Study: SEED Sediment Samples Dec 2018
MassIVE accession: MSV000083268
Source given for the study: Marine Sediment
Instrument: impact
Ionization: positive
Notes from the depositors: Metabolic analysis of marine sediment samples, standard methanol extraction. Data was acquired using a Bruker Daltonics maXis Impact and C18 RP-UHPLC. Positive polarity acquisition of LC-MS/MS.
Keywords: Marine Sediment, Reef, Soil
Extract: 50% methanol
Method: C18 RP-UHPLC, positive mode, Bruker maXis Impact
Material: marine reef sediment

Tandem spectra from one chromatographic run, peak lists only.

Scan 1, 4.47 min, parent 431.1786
data = {124.9377: 14, 142.9461: 1, 185.1151: 4, 287.0633: 12, 288.0674: 1, 375.1142: 1, 431.1785: 100}

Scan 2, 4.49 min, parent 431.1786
data = {124.9375: 12, 185.1144: 4, 287.0630: 12, 288.0682: 1, 313.0855: 1, 431.1785: 100}

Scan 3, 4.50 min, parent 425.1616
data = {136.9315: 8, 157.0533: 3, 162.9467: 8, 281.0475: 23, 299.0565: 24, 317.0740: 4, 325.0740: 15, 343.0841: 5, 423.2370: 6, 425.1609: 100}

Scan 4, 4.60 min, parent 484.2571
data = {229.1438: 100, 265.0792: 25, 484.2585: 55}

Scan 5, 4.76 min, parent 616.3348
data = {186.9659: 9, 229.1456: 16, 290.9283: 13, 331.9579: 16, 351.9662: 18, 393.9679: 37, 413.9789: 10, 415.9744: 13, 455.9882: 31, 475.9913: 19, 477.9893: 48, 540.0044: 100, 558.0154: 37, 616.3364: 72}

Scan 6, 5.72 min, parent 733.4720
data = {323.2603: 2, 731.4647: 3, 733.4711: 100}

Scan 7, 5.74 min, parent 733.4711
data = {323.2567: 5, 324.2605: 2, 730.4370: 2, 731.4510: 6, 733.4722: 100}

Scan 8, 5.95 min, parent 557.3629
data = {215.0880: 2, 220.9263: 3, 259.1164: 5, 282.9099: 3, 347.1656: 8, 555.3519: 30, 557.3672: 100}

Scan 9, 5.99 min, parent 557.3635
data = {215.0924: 4, 217.1007: 5, 259.1147: 3, 303.1422: 7, 347.1685: 3, 555.3497: 62, 557.3655: 100}

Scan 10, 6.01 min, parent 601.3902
data = {262.9226: 2, 323.2555: 3, 599.3746: 29, 601.3921: 100}

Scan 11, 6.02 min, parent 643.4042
data = {323.2523: 7, 643.3998: 100}

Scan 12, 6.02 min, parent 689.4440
data = {687.4288: 68, 689.4445: 100}

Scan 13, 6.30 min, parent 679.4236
data = {128.9523: 5, 679.4205: 100}

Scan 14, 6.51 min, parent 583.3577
data = {89.0593: 4, 307.2631: 5, 558.0189: 8, 558.3197: 5, 581.3655: 5, 583.3542: 100}

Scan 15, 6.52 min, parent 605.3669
data = {89.0602: 4, 200.9538: 6, 206.8942: 3, 307.2740: 5, 539.8235: 3, 602.3520: 7, 602.8692: 4, 603.3679: 3, 605.3666: 100}

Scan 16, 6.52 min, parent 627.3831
data = {90.9794: 3, 128.9526: 5, 150.9993: 3, 220.9359: 3, 226.9510: 4, 307.2620: 6, 480.0018: 3, 542.0123: 10, 624.0323: 52, 624.3633: 4, 624.8758: 4, 625.0284: 6, 625.3726: 5, 627.3806: 100}

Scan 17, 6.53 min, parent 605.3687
data = {133.0853: 4, 200.9566: 3, 307.2643: 4, 308.2693: 2, 539.3165: 2, 602.0302: 4, 602.3606: 6, 603.3665: 3, 605.3694: 100}

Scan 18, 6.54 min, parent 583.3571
data = {95.0857: 8, 133.0906: 4, 307.2625: 9, 309.2696: 4, 558.0245: 7, 580.3521: 5, 581.3706: 5, 583.3572: 100}

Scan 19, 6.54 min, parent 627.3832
data = {133.0852: 3, 288.9224: 3, 307.2586: 4, 308.2682: 3, 478.9941: 4, 542.0104: 6, 561.3379: 5, 561.8403: 5, 624.0328: 55, 624.3588: 3, 624.8453: 4, 625.0449: 6, 625.3716: 5, 627.3821: 100}

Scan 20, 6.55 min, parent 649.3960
data = {90.9776: 3, 133.0845: 3, 158.9615: 3, 307.2588: 3, 646.0477: 4, 646.3793: 3, 647.4357: 5, 649.3942: 100}

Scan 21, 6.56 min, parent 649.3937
data = {158.9648: 6, 177.1129: 6, 307.2655: 5, 646.4003: 7, 649.3955: 100}

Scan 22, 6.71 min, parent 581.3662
data = {155.0690: 4, 549.8167: 4, 558.0157: 4, 581.3642: 100}

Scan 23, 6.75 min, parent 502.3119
data = {133.0872: 6, 158.9657: 7, 307.2642: 9, 499.2937: 6, 502.3107: 100}

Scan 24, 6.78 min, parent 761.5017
data = {158.9641: 1, 226.9532: 1, 759.4835: 1, 761.5034: 100}

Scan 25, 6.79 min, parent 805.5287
data = {226.9491: 2, 262.9214: 1, 803.5050: 4, 805.5292: 100}

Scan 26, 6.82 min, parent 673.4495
data = {128.9550: 4, 200.9529: 4, 216.9274: 3, 670.4258: 8, 671.4297: 3, 673.4511: 100}

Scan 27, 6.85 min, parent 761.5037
data = {140.0666: 2, 158.9642: 2, 216.9225: 2, 226.9519: 3, 761.5029: 100}

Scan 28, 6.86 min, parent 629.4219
data = {226.9532: 1, 307.2609: 2, 563.8376: 2, 627.3914: 2, 629.4233: 100}

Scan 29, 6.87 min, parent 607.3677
data = {227.2011: 9, 301.1410: 5, 541.3281: 8, 541.8223: 6, 607.3669: 100}

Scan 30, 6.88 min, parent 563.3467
data = {82.9452: 2, 90.9799: 3, 128.9511: 2, 226.9517: 2, 227.2023: 6, 288.9160: 2, 307.2637: 2, 497.3012: 4, 497.7988: 3, 560.8331: 2, 563.3408: 100}

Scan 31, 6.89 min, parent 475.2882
data = {89.0604: 1, 133.0866: 1, 227.2014: 17, 228.2062: 3, 475.2877: 100}

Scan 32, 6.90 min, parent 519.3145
data = {89.0611: 1, 227.2008: 10, 228.2039: 2, 409.2461: 1, 453.2827: 3, 516.3050: 1, 517.3679: 2, 519.3138: 100}

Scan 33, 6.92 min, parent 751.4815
data = {751.4818: 100}

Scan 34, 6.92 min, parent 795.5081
data = {795.5077: 100}

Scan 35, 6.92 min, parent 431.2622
data = {89.0599: 5, 152.0571: 3, 158.9644: 6, 218.1004: 8, 227.2006: 55, 228.2027: 12, 321.1256: 5, 371.1686: 5, 428.2527: 4, 428.7531: 4, 429.3179: 13, 429.7568: 4, 431.2616: 100}

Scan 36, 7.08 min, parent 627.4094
data = {90.9753: 4, 158.9648: 5, 226.9534: 6, 540.0106: 4, 542.0107: 6, 624.0357: 58, 625.0309: 10, 627.4078: 100}

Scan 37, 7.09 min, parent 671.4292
data = {200.9500: 9, 216.9239: 6, 668.3998: 14, 668.9067: 7, 669.3782: 4, 669.4206: 6, 671.4348: 100}

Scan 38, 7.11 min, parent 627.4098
data = {158.9651: 5, 216.9245: 6, 218.9214: 5, 220.9347: 7, 226.9507: 5, 288.9196: 4, 542.0090: 7, 560.0230: 5, 624.0326: 77, 624.3873: 4, 625.0333: 12, 627.4073: 100}

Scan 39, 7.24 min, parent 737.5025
data = {132.9860: 3, 140.0677: 4, 158.9626: 6, 262.9197: 3, 737.5055: 100}

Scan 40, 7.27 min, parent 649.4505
data = {158.9642: 6, 545.3948: 4, 647.3503: 7, 649.4525: 100}

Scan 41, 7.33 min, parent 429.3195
data = {90.9775: 3, 158.9635: 3, 311.2940: 28, 312.2958: 7, 429.3186: 100}

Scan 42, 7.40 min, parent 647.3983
data = {200.9497: 3, 216.9268: 2, 644.0159: 3, 644.3602: 2, 645.2942: 2, 645.4164: 11, 647.3977: 100}

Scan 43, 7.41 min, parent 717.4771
data = {158.9659: 6, 252.8955: 5, 717.4757: 100}

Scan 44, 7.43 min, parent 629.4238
data = {226.9538: 5, 629.4235: 100}

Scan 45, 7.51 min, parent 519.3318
data = {516.3210: 14, 517.3278: 5, 517.3808: 4, 519.3337: 100}

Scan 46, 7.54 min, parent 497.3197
data = {90.9768: 5, 128.9532: 5, 158.9659: 11, 226.9492: 5, 497.3181: 100}

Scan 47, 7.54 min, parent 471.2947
data = {80.9488: 6, 200.9516: 9, 471.2938: 100}

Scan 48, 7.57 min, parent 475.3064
data = {158.9623: 5, 200.9518: 12, 475.3062: 100}

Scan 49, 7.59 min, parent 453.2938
data = {80.9485: 9, 453.2927: 100}

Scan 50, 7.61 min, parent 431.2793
data = {90.9761: 5, 158.9635: 10, 311.2924: 11, 429.3148: 7, 431.2808: 100}

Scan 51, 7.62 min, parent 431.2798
data = {90.9749: 27, 158.9642: 72, 226.9534: 19, 311.2928: 66, 373.2340: 23, 429.2556: 27, 429.3201: 19, 431.2777: 100}

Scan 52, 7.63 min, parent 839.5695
data = {90.9787: 3, 158.9625: 3, 200.9539: 4, 226.9507: 18, 362.9220: 5, 835.5319: 4, 839.5697: 100}

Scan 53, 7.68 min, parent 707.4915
data = {707.4911: 100}

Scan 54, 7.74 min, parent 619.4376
data = {289.9418: 2, 331.9547: 3, 351.9626: 2, 393.9724: 6, 413.9772: 3, 415.9731: 3, 455.9876: 6, 457.9802: 2, 475.9944: 6, 477.9894: 10, 540.0059: 27, 541.0101: 2, 558.0159: 9, 619.4386: 100}

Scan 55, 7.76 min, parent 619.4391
data = {269.9388: 2, 289.9425: 2, 331.9536: 3, 351.9592: 4, 393.9713: 6, 413.9763: 4, 415.9727: 4, 455.9899: 6, 475.9932: 8, 477.9898: 12, 540.0057: 31, 541.0112: 3, 558.0170: 11, 619.4387: 100}

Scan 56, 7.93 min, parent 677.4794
data = {200.9533: 12, 216.9222: 2, 226.9506: 2, 307.2614: 5, 393.3072: 2, 677.4812: 100}

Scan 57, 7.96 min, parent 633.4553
data = {90.9766: 4, 158.9633: 7, 200.9496: 3, 226.9520: 12, 304.2621: 3, 307.2662: 5, 353.2687: 5, 633.4565: 100}

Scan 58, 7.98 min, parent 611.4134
data = {200.9511: 19, 216.9193: 2, 609.3394: 3, 611.4123: 100}

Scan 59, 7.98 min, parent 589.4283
data = {190.9222: 5, 307.2657: 8, 558.0165: 5, 587.5430: 5, 589.4270: 100}

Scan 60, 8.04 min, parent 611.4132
data = {200.9520: 11, 226.9528: 3, 336.9237: 2, 609.3463: 2, 611.4131: 100}
